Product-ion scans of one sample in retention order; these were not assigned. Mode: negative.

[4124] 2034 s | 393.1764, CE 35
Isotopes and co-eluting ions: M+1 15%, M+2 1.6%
m/z:142.833; abundance:13 | m/z:159.901; abundance:13 | m/z:196.092; abundance:12 | m/z:210.007; abundance:18 | m/z:231.277; abundance:4 | m/z:250.105; abundance:19 | m/z:251.073; abundance:6 | m/z:268.126; abundance:35 | m/z:274.195; abundance:6 | m/z:283.303; abundance:7 | m/z:286.336; abundance:4 | m/z:297.282; abundance:25 | m/z:300.208; abundance:61 | m/z:301.099; abundance:50 | m/z:306.261; abundance:6 | m/z:313.372; abundance:5 | m/z:314.252; abundance:54 | m/z:328.240; abundance:13 | m/z:330.889; abundance:9 | m/z:331.744; abundance:5 | m/z:332.352; abundance:67 | m/z:345.222; abundance:48 | m/z:346.299; abundance:81 | m/z:348.187; abundance:100 | m/z:349.081; abundance:98 | m/z:350.268; abundance:30 | m/z:376.295; abundance:63 | m/z:378.982; abundance:55

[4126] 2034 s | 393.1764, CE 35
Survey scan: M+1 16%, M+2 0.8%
m/z:178.864; abundance:18 | m/z:213.150; abundance:8 | m/z:249.049; abundance:22 | m/z:264.123; abundance:2 | m/z:267.085; abundance:75 | m/z:281.057; abundance:4 | m/z:282.163; abundance:10 | m/z:283.280; abundance:12 | m/z:293.277; abundance:3 | m/z:300.192; abundance:96 | m/z:313.203; abundance:54 | m/z:319.213; abundance:2 | m/z:330.228; abundance:23 | m/z:331.301; abundance:67 | m/z:333.218; abundance:10 | m/z:341.837; abundance:2 | m/z:345.324; abundance:100 | m/z:347.156; abundance:46 | m/z:348.272; abundance:73 | m/z:349.173; abundance:5 | m/z:357.411; abundance:8 | m/z:375.319; abundance:19 | m/z:378.067; abundance:27

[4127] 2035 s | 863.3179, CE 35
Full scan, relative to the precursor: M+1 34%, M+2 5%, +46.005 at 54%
m/z:292.923; abundance:26 | m/z:360.826; abundance:49 | m/z:368.020; abundance:22 | m/z:410.943; abundance:40 | m/z:430.187; abundance:43 | m/z:431.148; abundance:62 | m/z:455.177; abundance:18 | m/z:506.140; abundance:89 | m/z:513.191; abundance:18 | m/z:526.074; abundance:56 | m/z:556.914; abundance:32 | m/z:613.499; abundance:36 | m/z:617.591; abundance:36 | m/z:627.390; abundance:24 | m/z:643.346; abundance:34 | m/z:661.465; abundance:51 | m/z:693.370; abundance:80 | m/z:701.656; abundance:34 | m/z:705.416; abundance:26 | m/z:727.338; abundance:44 | m/z:742.178; abundance:78 | m/z:767.181; abundance:57 | m/z:775.566; abundance:53 | m/z:776.228; abundance:22 | m/z:827.535; abundance:22 | m/z:833.545; abundance:100 | m/z:845.831; abundance:16

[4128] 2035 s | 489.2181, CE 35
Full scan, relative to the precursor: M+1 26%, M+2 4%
m/z:160.964; abundance:4 | m/z:163.070; abundance:2 | m/z:164.089; abundance:2 | m/z:165.110; abundance:19 | m/z:181.064; abundance:2 | m/z:195.095; abundance:16 | m/z:237.065; abundance:4 | m/z:327.141; abundance:100 | m/z:357.166; abundance:6 | m/z:369.255; abundance:3 | m/z:396.172; abundance:3 | m/z:443.260; abundance:94 | m/z:445.370; abundance:2

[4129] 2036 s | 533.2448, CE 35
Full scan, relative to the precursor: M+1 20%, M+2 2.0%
m/z:305.028; abundance:2 | m/z:486.815; abundance:4 | m/z:487.671; abundance:15 | m/z:488.279; abundance:100 | m/z:490.418; abundance:4 | m/z:516.298; abundance:3

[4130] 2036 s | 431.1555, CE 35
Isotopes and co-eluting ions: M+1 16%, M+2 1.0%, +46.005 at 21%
m/z:125.104; abundance:5 | m/z:131.044; abundance:31 | m/z:132.063; abundance:7 | m/z:139.067; abundance:5 | m/z:142.979; abundance:8 | m/z:143.987; abundance:4 | m/z:148.927; abundance:84 | m/z:149.935; abundance:28 | m/z:150.967; abundance:12 | m/z:160.942; abundance:16 | m/z:161.911; abundance:6 | m/z:179.080; abundance:12 | m/z:180.017; abundance:4 | m/z:180.975; abundance:3 | m/z:191.010; abundance:33 | m/z:192.051; abundance:21 | m/z:193.124; abundance:7 | m/z:220.960; abundance:6 | m/z:233.198; abundance:4 | m/z:250.965; abundance:8 | m/z:252.082; abundance:7 | m/z:253.106; abundance:5 | m/z:293.081; abundance:7 | m/z:294.237; abundance:6 | m/z:299.117; abundance:42 | m/z:300.154; abundance:100 | m/z:301.205; abundance:98 | m/z:415.030; abundance:7

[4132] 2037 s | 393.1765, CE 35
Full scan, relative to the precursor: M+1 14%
m/z:170.795; abundance:2 | m/z:195.232; abundance:3 | m/z:213.035; abundance:6 | m/z:249.148; abundance:32 | m/z:264.860; abundance:4 | m/z:267.184; abundance:78 | m/z:273.105; abundance:2 | m/z:283.149; abundance:12 | m/z:293.174; abundance:3 | m/z:296.907; abundance:11 | m/z:300.088; abundance:67 | m/z:301.264; abundance:3 | m/z:306.273; abundance:3 | m/z:313.093; abundance:23 | m/z:314.733; abundance:2 | m/z:330.165; abundance:19 | m/z:331.137; abundance:42 | m/z:333.284; abundance:8 | m/z:345.237; abundance:100 | m/z:347.333; abundance:36 | m/z:348.178; abundance:36 | m/z:349.278; abundance:16 | m/z:355.422; abundance:4 | m/z:373.030; abundance:6 | m/z:375.275; abundance:33 | m/z:377.725; abundance:13

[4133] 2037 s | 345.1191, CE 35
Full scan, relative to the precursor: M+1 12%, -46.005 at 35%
m/z:161.040; abundance:4 | m/z:183.111; abundance:7 | m/z:299.165; abundance:100

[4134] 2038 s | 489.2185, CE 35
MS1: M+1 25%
m/z:161.045; abundance:4 | m/z:165.092; abundance:13 | m/z:181.020; abundance:3 | m/z:195.128; abundance:19 | m/z:237.046; abundance:6 | m/z:327.170; abundance:70 | m/z:357.153; abundance:3 | m/z:369.159; abundance:7 | m/z:443.278; abundance:100 | m/z:471.073; abundance:5

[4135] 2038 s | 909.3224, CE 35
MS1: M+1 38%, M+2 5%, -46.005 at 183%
m/z:425.791; abundance:34 | m/z:427.289; abundance:34 | m/z:477.163; abundance:52 | m/z:507.818; abundance:46 | m/z:550.281; abundance:9 | m/z:557.069; abundance:33 | m/z:602.310; abundance:24 | m/z:609.234; abundance:49 | m/z:639.137; abundance:14 | m/z:733.623; abundance:18 | m/z:746.190; abundance:23 | m/z:747.400; abundance:16 | m/z:777.293; abundance:100 | m/z:810.805; abundance:29 | m/z:822.868; abundance:19 | m/z:849.069; abundance:18 | m/z:879.431; abundance:11 | m/z:891.266; abundance:19

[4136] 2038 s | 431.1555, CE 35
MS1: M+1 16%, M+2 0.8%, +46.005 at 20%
m/z:125.033; abundance:3 | m/z:126.049; abundance:4 | m/z:130.945; abundance:27 | m/z:132.038; abundance:9 | m/z:142.992; abundance:7 | m/z:143.965; abundance:3 | m/z:148.877; abundance:70 | m/z:149.867; abundance:27 | m/z:151.039; abundance:9 | m/z:160.906; abundance:15 | m/z:179.015; abundance:11 | m/z:180.100; abundance:2 | m/z:191.031; abundance:27 | m/z:192.005; abundance:17 | m/z:193.101; abundance:5 | m/z:220.944; abundance:6 | m/z:221.926; abundance:2 | m/z:232.999; abundance:2 | m/z:234.095; abundance:3 | m/z:251.040; abundance:5 | m/z:252.071; abundance:4 | m/z:252.911; abundance:4 | m/z:293.146; abundance:3 | m/z:294.109; abundance:4 | m/z:299.096; abundance:35 | m/z:300.113; abundance:100 | m/z:301.163; abundance:51 | m/z:415.303; abundance:3

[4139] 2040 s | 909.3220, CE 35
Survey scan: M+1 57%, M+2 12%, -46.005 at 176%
m/z:397.374; abundance:9 | m/z:447.277; abundance:13 | m/z:477.310; abundance:49 | m/z:478.140; abundance:14 | m/z:484.976; abundance:63 | m/z:493.105; abundance:16 | m/z:494.889; abundance:23 | m/z:523.974; abundance:40 | m/z:537.049; abundance:10 | m/z:550.437; abundance:12 | m/z:552.988; abundance:33 | m/z:609.157; abundance:16 | m/z:669.136; abundance:41 | m/z:777.365; abundance:89 | m/z:799.454; abundance:22 | m/z:819.409; abundance:100 | m/z:850.428; abundance:19 | m/z:860.947; abundance:10 | m/z:873.397; abundance:59 | m/z:890.763; abundance:43 | m/z:891.485; abundance:15

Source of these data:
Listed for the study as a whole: Petroselinum crispum, blank sample
MS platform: LTQ-FT (Thermo Fisher Scientific)
Sample: tissue: shoot; organism: Petroselinum crispum; treatment: greenhouse grown; cultivar: Paramount
Data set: LC-MS analysis of parsley
